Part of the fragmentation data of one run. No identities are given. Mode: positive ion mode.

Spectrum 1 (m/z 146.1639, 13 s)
72.0806;13 84.0800;100 85.0858;11 105.0323;6 112.0747;6 112.1099;12

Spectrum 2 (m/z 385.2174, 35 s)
90.0550;10 112.0854;7 114.0538;8 116.0687;13 120.0799;6 129.0993;4 136.0573;5 142.0861;5 158.0904;4 160.0980;4 162.0768;11 166.0853;10 175.1176;4 184.0966;25 188.0546;4 192.0525;6 202.1068;25 220.1174;100 221.1203;10 234.0597;6 242.1600;6 252.0733;45 253.0720;7 255.1463;7 267.0791;6 276.0782;4 288.1686;11 385.2162;21

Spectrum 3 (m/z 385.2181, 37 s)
112.0886;8 114.0529;6 115.0847;11 116.0692;16 136.0604;12 162.0771;22 175.0866;8 183.1509;5 188.0550;27 192.0492;13 202.1071;8 206.0694;14 220.1175;48 221.1221;7 234.0606;12 252.0730;100 253.0739;17 255.1444;9 267.0781;6 385.2138;18

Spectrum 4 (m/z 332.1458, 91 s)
105.0322;15 149.0589;100 150.0607;10 153.0663;4 291.1497;6

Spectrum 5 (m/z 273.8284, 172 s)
70.0671;23 71.0697;5 84.0804;24 86.0962;8 87.0993;7 110.0701;86 129.1011;27 139.0819;5 156.0762;100 157.0826;6 158.0746;5 162.1018;6 166.0582;5 183.1482;15 207.1216;10 226.1186;5 235.1186;20 236.1216;6 253.1285;24 254.1289;8

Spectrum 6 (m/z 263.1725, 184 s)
70.0524;4 70.0660;23 71.0671;7 84.0812;23 85.0834;4 86.0952;5 116.0688;23 120.0771;4 129.1014;100 130.1018;4 131.0009;5 197.1624;6 209.1298;3 224.1687;5 226.1555;12

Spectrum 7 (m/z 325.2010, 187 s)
70.0643;6 72.0806;4 84.0462;6 84.0805;53 85.0840;5 86.0959;10 102.0531;6 110.0714;4 115.0851;4 120.0787;4 125.0705;8 129.1012;100 130.1024;7 143.1156;5 152.1390;5 165.1373;5 168.1118;5 181.1056;4 182.1243;4 183.1149;8 183.1477;12 186.1232;9 201.1245;4 208.1416;5 209.1269;22 211.1461;5 226.1545;8 322.2112;5

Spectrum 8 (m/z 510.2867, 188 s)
70.0647;30 84.0439;18 84.0807;18 101.0687;10 102.0534;8 110.0726;16 112.0864;29 115.0853;24 129.1020;69 130.0493;13 173.0917;10 183.1511;14 187.1083;12 215.1137;15 228.1334;8 240.1368;8 242.1616;18 270.1565;48 367.2245;11 418.2416;22 452.2950;20 452.9279;25 453.2670;16 480.2861;20 496.0365;10 496.2868;11 506.0370;13 510.2872;100

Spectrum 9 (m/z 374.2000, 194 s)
70.0636;16 84.0788;28 86.0937;48 105.0312;41 110.0691;90 112.0868;11 129.0999;66 136.0746;11 162.0998;12 166.0572;35 176.1141;20 179.0664;16 183.1463;52 184.1495;15 197.0787;12 207.1208;43 208.1268;10 209.1362;36 210.1376;11 211.1382;14 226.1191;13 235.1154;100 236.1170;12 237.1308;16 332.1320;11 336.1597;13 350.1414;16 352.1577;18

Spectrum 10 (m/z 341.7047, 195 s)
70.0640;16 84.0787;20 86.0948;26 101.1047;3 110.0684;3 116.0679;20 129.0993;100 130.1004;8 139.0838;7 171.0750;3 177.0520;2 183.1451;36 184.1491;4 196.0559;8 199.0997;4 209.0871;5 211.1408;5 213.0824;4 224.1730;2 226.1124;11 227.0985;5 231.0950;11 242.1821;8 244.1246;19 245.1280;3 262.1334;8 272.1191;10 285.1621;7

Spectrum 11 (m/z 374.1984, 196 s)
70.0638;36 84.0794;37 86.0940;45 105.0308;43 110.0681;80 115.0831;11 129.0996;100 137.0561;16 166.0573;25 176.1141;15 177.0529;10 179.0643;11 183.1455;47 195.0717;9 207.1178;29 209.1356;33 211.1416;9 235.1141;73 236.1155;13 237.1312;17 242.1814;11 243.0818;55 272.1166;12 330.6941;10 334.1440;14 336.1614;11 350.1438;13 352.1540;15

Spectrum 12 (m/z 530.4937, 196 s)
70.0650;30 84.0433;42 84.0784;60 86.0951;22 101.0700;13 102.0536;46 106.0471;17 110.0689;35 126.0510;14 129.0987;100 130.0480;25 136.0739;15 159.0892;24 169.1279;12 183.1462;13 199.0672;27 199.1036;39 213.0827;18 217.0784;44 226.1502;33 227.0634;12 227.0997;27 245.0739;14 337.1821;13 342.1264;19 457.2498;23 470.2150;13 513.3429;13

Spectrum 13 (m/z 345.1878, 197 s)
70.0640;46 84.0798;19 86.0951;35 105.0305;7 110.0687;100 111.0715;8 115.0856;6 129.0992;54 138.0654;12 162.1000;20 164.1138;13 166.0571;32 176.1138;26 183.1453;41 184.1505;9 185.0886;8 207.1210;43 209.1345;28 211.1416;10 226.1165;14 235.1138;69 236.1173;9 237.1305;13 244.1257;12 330.6913;11 332.1289;8 334.1829;7 336.1629;11

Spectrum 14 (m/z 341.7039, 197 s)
70.0646;30 84.0789;31 86.0941;24 105.0298;11 110.0678;61 116.0660;10 129.0988;100 130.1001;6 139.0844;6 162.0975;10 166.0588;11 176.1153;17 177.0515;9 183.1456;27 185.0882;10 196.0603;8 207.1203;28 209.0945;7 209.1348;18 226.1129;14 227.0964;10 235.1143;36 237.1336;12 242.1771;7 244.1262;15 272.1183;17 285.1634;10 336.1600;7

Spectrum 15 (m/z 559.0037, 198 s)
70.0639;28 84.0423;23 84.0793;34 86.0939;20 102.0536;21 106.0461;15 110.0699;18 129.0987;100 131.0466;11 137.0588;13 159.0869;16 169.0955;11 184.1042;28 185.0875;12 199.0675;11 199.1026;34 201.1207;10 209.0881;50 217.0779;36 226.1130;26 226.1514;12 227.0982;13 236.1359;11 243.1360;14 337.1018;16 342.1248;19 399.1367;11 457.2502;19

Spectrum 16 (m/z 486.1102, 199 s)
70.0625;7 72.0793;8 84.0420;10 84.0795;17 86.0938;15 102.0529;9 107.0475;7 110.0681;28 129.0999;100 130.0460;21 135.0406;8 136.0722;17 145.0224;7 156.0761;9 163.0359;68 164.0372;9 169.1313;7 183.1437;10 197.1252;8 199.1041;20 211.1368;10 226.1117;9 226.1552;14 227.0990;13 227.1566;11 239.1067;7 240.1294;20 373.1853;7

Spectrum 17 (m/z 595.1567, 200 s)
295.0545;28 307.0551;29 325.0650;100 326.0687;22 337.0648;75 338.0689;17 349.0646;28 355.0751;74 356.0791;17 379.0751;98 380.0782;24 391.0755;43 403.0748;36 409.0852;67 410.0885;18 421.0852;60 422.0864;17 427.0953;44 439.0952;70 440.0995;19 457.1053;98 458.1090;26 475.1125;27 481.1054;32 499.1146;25 523.1143;24 541.1254;32 559.1367;26

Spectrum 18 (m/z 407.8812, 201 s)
70.0642;20 74.0575;8 84.0795;24 86.0956;29 101.0699;11 110.0684;58 120.0789;8 129.1002;52 130.1005;9 142.1185;17 143.1157;13 162.0966;7 166.0562;27 176.1169;13 183.1455;41 187.1407;100 188.1457;11 207.1179;23 209.1410;11 211.1374;10 235.1142;53 236.1200;16 237.1291;21 244.1248;8 272.1140;8 330.6872;11 350.1369;13 357.2115;7

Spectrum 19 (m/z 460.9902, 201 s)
70.0638;17 84.0430;8 84.0786;38 86.0943;18 102.0530;12 110.0692;33 116.0668;31 129.0986;100 130.1030;9 157.1022;8 169.1285;10 171.1100;22 183.1446;27 195.1130;8 197.1285;8 199.1006;10 201.1196;9 207.1205;12 209.1351;8 211.1388;14 226.1533;9 227.1000;15 235.1163;19 240.1282;9 330.6906;9 369.1784;17 449.2054;9 454.2621;12

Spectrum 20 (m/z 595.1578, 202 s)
295.0564;28 307.0555;26 325.0657;100 326.0688;20 337.0652;65 338.0685;14 349.0650;27 355.0758;66 365.0977;14 379.0763;90 380.0793;20 391.0760;39 403.0756;34 409.0859;52 421.0864;49 422.0879;15 427.0970;37 439.0952;53 440.0996;16 457.1048;71 458.1114;21 463.0950;16 475.1155;19 481.1054;24 499.1159;17 523.1168;22 541.1262;22 559.1380;18

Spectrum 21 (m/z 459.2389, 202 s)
70.0643;31 72.0798;9 84.0791;20 86.0955;16 102.0525;13 110.0686;29 116.0679;53 129.0994;100 130.1035;9 159.0879;9 166.0571;11 169.1310;15 171.1116;9 181.0940;8 183.1465;28 199.1081;10 201.1187;9 209.1341;12 211.1439;14 226.1487;16 227.1003;11 235.1152;21 237.1336;10 243.0929;9 244.1290;9 352.1544;12 449.2025;10 454.2683;12

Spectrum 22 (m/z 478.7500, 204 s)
70.0639;14 72.0791;9 84.0424;16 84.0793;46 86.0940;13 102.0527;12 110.0694;27 112.0849;15 120.0790;11 129.0996;100 130.0493;8 136.0708;14 147.1100;10 159.0884;19 169.1314;15 183.1452;9 195.1109;14 197.1252;9 199.1052;11 201.0862;8 201.1193;10 226.1508;9 227.0988;25 231.1189;10 268.1703;12 269.1213;14 286.1467;8 326.1563;11

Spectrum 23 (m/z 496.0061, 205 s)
70.0650;28 84.0421;16 84.0789;28 86.0946;24 102.0545;8 110.0685;45 111.0724;13 129.1002;100 130.0457;10 136.0731;16 141.0987;9 156.0746;28 159.0907;16 161.0883;9 181.0939;16 183.1462;11 185.0900;8 195.1084;16 199.1050;19 209.0928;10 211.1418;11 213.1139;8 226.1525;10 227.0954;11 230.1531;11 231.0970;11 266.1542;9 267.1056;8

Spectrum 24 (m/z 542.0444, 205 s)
70.0644;32 84.0434;12 84.0798;23 86.0957;11 110.0692;45 126.0534;16 129.1006;100 136.0736;15 141.1003;30 169.0960;17 169.1298;13 181.0948;38 195.1089;14 199.1056;20 209.0879;19 213.0840;11 226.1512;11 227.1001;28 237.1320;19 239.1125;21 240.1297;10 267.1022;16 326.1679;11 334.1812;11 391.2304;11 394.1699;10 403.2400;12 431.2378;14

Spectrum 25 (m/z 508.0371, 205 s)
70.0646;15 84.0800;23 86.0955;17 102.0532;27 110.0695;54 120.0782;18 129.1002;100 130.1037;7 136.0744;10 141.1018;10 156.0717;9 169.0979;12 173.0913;9 185.0894;8 186.1203;14 197.1277;8 199.1042;8 211.1436;8 213.0848;19 227.0986;14 227.1609;10 231.0996;8 237.1318;12 240.1323;10 257.1954;8 259.0937;8 267.1032;12 326.1663;9

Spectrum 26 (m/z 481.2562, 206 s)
70.0646;21 72.0808;10 84.0441;12 84.0792;20 86.0944;17 102.0526;13 110.0704;24 129.0999;100 130.0484;8 130.0965;9 136.0746;9 141.0999;9 159.0898;9 163.0367;20 169.0945;10 169.1349;8 181.0977;8 183.1463;8 195.1083;7 199.1036;10 215.1346;12 217.0758;10 226.1497;16 227.0993;15 231.1210;8 240.1330;8 243.1291;8 362.2019;8

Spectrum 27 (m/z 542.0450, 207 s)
70.0643;33 84.0431;14 84.0795;29 86.0958;12 102.0530;27 110.0695;40 120.0786;13 126.0548;12 129.1004;100 131.0800;24 136.0718;11 141.0998;23 159.0764;15 169.0949;15 169.1310;15 181.0951;24 185.0886;16 195.1087;13 199.1054;23 209.0901;15 213.0850;26 226.1525;18 227.1015;27 231.0940;16 239.1101;15 267.1073;13 314.1263;10 326.1682;20

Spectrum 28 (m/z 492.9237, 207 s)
70.0644;17 84.0414;8 84.0793;19 101.0678;8 102.0527;7 110.0694;30 116.0690;29 120.0797;14 129.1003;100 130.1040;7 136.0727;8 143.1156;7 166.0555;6 169.0952;20 169.1309;10 183.1471;10 185.0892;7 187.1419;23 197.1272;9 199.1023;9 200.1380;8 203.0995;10 213.0852;7 226.1530;16 235.1153;14 237.1302;7 240.1263;9 257.1942;7

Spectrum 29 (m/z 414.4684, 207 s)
70.0650;29 72.0805;11 84.0797;50 86.0964;19 102.0522;11 110.0689;28 112.0850;18 129.1003;100 141.0995;12 143.1152;12 156.0749;71 159.0897;16 167.1160;11 183.1098;9 183.1447;33 185.0938;10 186.1203;15 195.1099;17 201.1227;9 209.1273;11 211.1406;12 226.1493;12 243.1290;10 254.1595;16 269.1601;14 307.2258;8 340.1812;22 353.2263;17

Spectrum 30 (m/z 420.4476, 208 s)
70.0644;19 72.0809;6 84.0786;28 86.0957;22 102.0539;6 110.0689;29 110.0972;5 112.0837;6 120.0784;14 129.0990;100 131.0000;6 156.0736;7 157.1061;7 159.0911;8 183.1480;11 185.1262;9 187.0677;7 200.1031;5 200.1375;5 201.1206;6 209.0906;6 226.1513;18 227.0984;7 231.1075;5 236.0949;5 240.1295;8 250.1589;6 268.1729;10

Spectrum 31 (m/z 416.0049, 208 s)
70.0647;17 84.0795;70 86.0949;28 110.0698;59 111.0740;6 112.0859;7 120.0773;7 129.1001;100 130.1047;6 141.1002;8 143.1171;15 156.0744;86 157.0753;7 159.0889;7 183.1102;6 183.1476;35 186.1205;12 187.1440;9 201.1209;7 211.1430;20 215.1352;9 226.1517;7 237.1333;6 243.1343;15 254.1569;8 268.1600;7 269.1597;17 340.1863;15

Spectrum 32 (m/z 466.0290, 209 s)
70.0646;13 84.0420;9 84.0800;38 86.0964;14 110.0692;29 116.0691;9 120.0797;11 129.0999;100 130.0491;9 130.1026;6 136.0695;6 141.1000;12 156.0766;10 159.0880;6 169.0922;12 181.0960;6 183.1461;23 186.1169;6 197.1247;6 199.1059;7 209.1009;9 226.1510;11 227.1633;6 235.1117;7 243.1362;6 287.0532;6 340.1766;7 355.1704;9

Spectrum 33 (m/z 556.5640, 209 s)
84.0792;28 86.0958;16 102.0533;16 110.0702;55 112.0868;16 115.0863;8 129.0998;100 136.0727;10 141.0991;20 156.0731;37 159.0879;11 163.0373;13 169.0936;10 183.1464;24 185.0921;11 199.1032;13 201.1223;10 211.1409;21 226.1528;25 227.1016;16 240.1290;13 268.1606;10 270.1520;13 287.0527;8 340.1858;16 341.1778;9 528.3067;8 556.5645;38

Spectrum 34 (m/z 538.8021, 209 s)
70.0654;13 84.0792;25 86.0937;14 102.0537;14 110.0703;28 112.0848;13 115.0847;11 116.0684;9 120.0761;13 129.0996;100 141.0996;10 159.0869;10 166.0823;10 169.0965;14 169.1315;12 181.0957;9 183.1447;13 185.0889;9 199.1051;13 199.1421;9 200.1374;9 209.0899;9 226.1556;17 227.1026;9 240.1324;10 270.1529;14 326.1658;9 538.8052;26

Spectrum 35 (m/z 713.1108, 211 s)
70.0650;11 84.0428;7 84.0792;13 86.0950;12 102.0542;16 106.0491;9 110.0696;12 116.0691;8 129.1004;100 130.1038;11 141.1005;10 147.0736;7 181.0981;8 185.0923;8 187.0721;8 199.1062;13 209.0923;16 213.0862;11 217.0796;10 226.1167;23 226.1549;12 227.1007;14 240.1316;15 244.1291;11 258.1060;7 344.1219;8 560.2867;8 585.2490;9

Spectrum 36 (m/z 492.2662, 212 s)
70.0650;44 84.0806;20 86.0955;32 110.0700;48 120.0788;16 129.1010;98 130.0486;13 166.0604;19 169.0965;13 169.1314;12 183.1473;92 199.1048;13 207.1216;23 211.1420;56 215.1370;100 216.1387;22 227.0989;14 235.1176;65 237.1321;14 240.1348;13 330.6937;41 334.1826;16 350.1453;15 385.2084;12 449.2106;26 451.7375;13 454.2630;29 455.2612;12

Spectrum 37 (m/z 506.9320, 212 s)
70.0656;18 84.0439;10 84.0797;21 86.0956;19 102.0541;15 110.0697;39 112.0858;10 116.0687;11 120.0798;16 129.1002;100 136.0707;7 141.1018;19 156.0723;9 157.0998;8 159.0923;9 171.0735;8 171.1094;10 181.0948;7 183.1502;10 185.0887;8 199.1090;20 203.0634;9 209.0942;9 213.0858;16 226.1543;15 227.1010;14 235.1110;9 257.1913;8

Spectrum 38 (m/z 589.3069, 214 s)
70.0654;16 84.0435;8 84.0799;8 86.0960;9 102.0543;8 110.0707;11 120.0786;13 129.1008;41 130.0489;59 136.0743;100 137.0771;12 147.0749;78 166.0853;13 169.1317;22 183.1484;36 185.0906;8 197.1284;10 211.1446;24 235.1167;20 293.1154;10 310.1391;40 311.1414;8 449.2090;8 454.2674;15 508.2790;9 565.2888;9 567.3461;18 568.3494;8

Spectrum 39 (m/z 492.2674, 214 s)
70.0653;31 84.0430;15 84.0796;21 86.0951;25 110.0696;47 115.0886;9 120.0792;9 129.1008;100 130.0481;9 136.0730;24 141.1019;16 152.1445;10 166.0619;9 169.0970;11 169.1336;11 183.1471;23 197.1296;15 199.1037;17 200.1390;10 201.1200;9 209.0944;12 211.1441;9 215.1376;17 226.1530;27 227.0997;17 235.1185;11 240.1315;14 355.1951;9

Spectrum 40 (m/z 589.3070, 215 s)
70.0654;24 84.0812;28 86.0949;28 102.0543;15 110.0696;27 120.0782;27 129.1004;100 130.0470;52 130.1007;12 136.0740;90 147.0759;67 166.0845;19 167.0837;16 169.1320;14 181.0944;14 183.1491;54 185.0904;13 207.1210;13 211.1448;35 226.1557;31 235.1187;37 237.1312;14 240.1331;12 310.1371;28 449.2111;14 565.7924;13 567.3444;23 574.2975;13

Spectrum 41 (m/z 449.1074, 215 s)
70.0646;12 84.0815;17 86.0953;21 110.0702;30 120.0795;69 129.1012;53 130.1037;10 141.1029;8 147.1133;7 169.0973;9 201.1201;8 213.0832;11 217.0949;10 288.1295;8 299.0523;32 300.0584;14 313.0703;8 329.0641;100 330.0704;18 339.0892;8 353.0613;12 359.0787;9 395.0739;9 413.0855;30 414.0833;6 431.0956;15 432.0962;9 449.1081;11

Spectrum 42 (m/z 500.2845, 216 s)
70.0653;12 84.0808;20 86.0965;11 102.0551;8 110.0695;24 112.0877;6 116.0683;16 120.0793;6 129.1006;100 136.0752;8 141.0988;9 169.1350;15 183.1494;17 185.0899;7 186.1209;10 197.1274;8 199.1050;12 211.1438;6 213.0858;7 213.1202;5 226.1543;17 227.1023;22 231.1260;10 240.1344;7 453.1729;9 454.1783;6 454.2324;8 497.1607;9

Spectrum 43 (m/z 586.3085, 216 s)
70.0649;28 84.0807;27 86.0967;21 102.0528;16 110.0700;25 115.0836;11 120.0798;34 129.1010;100 130.0485;21 130.1039;11 136.0759;23 141.1008;12 147.0743;14 166.0863;29 169.0934;12 171.0741;12 173.1258;16 183.1497;24 185.0929;24 199.0696;12 199.1070;13 201.1206;15 209.1033;12 213.0859;24 226.1544;21 239.1158;11 438.2650;11 511.3008;12

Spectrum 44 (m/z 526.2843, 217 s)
70.0652;28 84.0447;12 84.0807;34 86.0948;13 102.0554;9 110.0706;46 120.0806;18 129.1012;100 130.1037;11 136.0747;20 141.1020;12 143.1158;8 166.0585;9 169.0963;12 169.1342;12 183.1483;21 187.1425;57 199.1092;16 201.1230;8 207.1192;13 211.1438;8 215.1376;50 226.1519;20 227.1019;11 235.1190;23 240.1321;11 449.2121;9 454.2629;16

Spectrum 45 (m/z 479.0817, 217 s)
70.0646;2 84.0441;2 84.0799;7 86.0954;2 102.0529;2 110.0693;6 112.0853;1 120.0784;2 129.1011;19 136.0743;2 141.1018;1 155.1176;2 156.0763;1 163.0368;9 169.0967;3 169.1315;1 171.1146;1 199.1066;3 211.0062;2 211.1446;1 213.0834;1 226.1588;4 227.1018;2 237.1346;1 240.1320;4 303.0482;100 304.0531;18 305.0520;3

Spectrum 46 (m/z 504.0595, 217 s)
70.0657;15 84.0807;27 86.0955;14 102.0543;8 110.0691;33 116.0698;26 120.0787;13 129.1006;100 130.1026;7 136.0753;6 141.1035;8 155.1141;6 169.1311;10 173.1274;8 183.1484;14 184.1514;6 195.1142;6 197.1279;8 199.1068;16 201.1237;9 213.0880;5 226.1532;24 227.1019;30 240.1339;14 267.1053;7 325.2200;8 326.1693;10 354.2533;9

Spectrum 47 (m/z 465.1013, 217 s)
70.0647;5 84.0438;3 84.0802;8 86.0953;9 102.0549;3 110.0700;15 116.0695;4 119.0500;3 120.0778;9 129.1016;37 130.0475;2 130.1008;3 136.0767;4 141.0998;5 147.1135;2 171.1099;2 173.0884;2 183.1474;4 185.0963;3 186.1263;3 196.0408;5 197.1259;3 199.1077;6 226.1550;9 227.0999;6 240.1347;3 303.0487;100 304.0511;11

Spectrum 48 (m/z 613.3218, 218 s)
70.0649;23 84.0819;15 86.0954;14 110.0707;41 120.0794;29 129.1012;100 136.0738;92 137.0788;13 141.1015;14 155.0809;12 157.0987;11 169.0953;18 169.1326;18 181.0973;12 183.1486;28 199.1075;19 200.1034;12 201.0872;18 201.1230;11 211.1433;14 226.1541;15 227.1011;18 235.1129;15 235.1415;16 287.0524;11 298.1408;12 303.0467;29 454.2632;12

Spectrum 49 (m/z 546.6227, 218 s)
70.0654;43 84.0807;34 86.0953;23 110.0701;36 120.0805;20 123.0414;11 129.1013;100 136.0750;77 141.1013;13 165.0525;52 166.0603;13 169.1333;25 182.0810;57 183.1465;47 185.0914;14 197.1264;12 199.1074;15 207.1237;14 211.1439;37 215.1400;16 226.1497;11 227.1024;11 235.1165;39 330.6946;16 334.1845;12 344.6924;11 449.2137;15 454.2632;19

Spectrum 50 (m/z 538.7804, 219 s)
70.0652;7 84.0428;5 84.0801;17 86.0939;7 102.0539;8 104.0520;5 110.0701;13 120.0806;9 129.1011;100 130.0485;12 130.1053;5 136.0736;7 141.0975;6 147.1119;6 163.0382;18 173.0927;6 183.1507;6 195.1130;6 199.1075;9 209.0912;6 211.1406;5 213.0857;8 215.1410;6 219.1016;13 226.1191;8 226.1545;13 227.1024;6 240.1325;10

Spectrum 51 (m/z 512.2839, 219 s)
70.0663;17 84.0435;10 84.0809;25 86.0962;16 102.0545;8 110.0709;36 111.0750;6 116.0689;9 120.0796;12 129.1021;100 130.0870;6 130.1038;7 136.0745;22 139.0878;5 141.1008;6 147.1115;6 163.0369;7 169.0952;8 169.1317;8 173.1293;8 183.1492;9 185.0932;8 199.1065;19 226.1518;20 227.1001;10 249.1594;5 267.1057;7 467.1909;6

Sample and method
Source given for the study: food metagenome
Acquired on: maXis
Study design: A reference collection of about 3500 food and beverage samples from the Global FoodOmics Project, analysed by untargeted LC-MS/MS to support a food-specific spectral search tool. The runs are not arranged as a controlled experiment with comparison groups.
Material: food and beverage
Extract: ethanol
Method: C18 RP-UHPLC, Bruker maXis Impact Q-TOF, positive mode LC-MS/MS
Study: Global Foodomics dataset 3500
Keywords: food
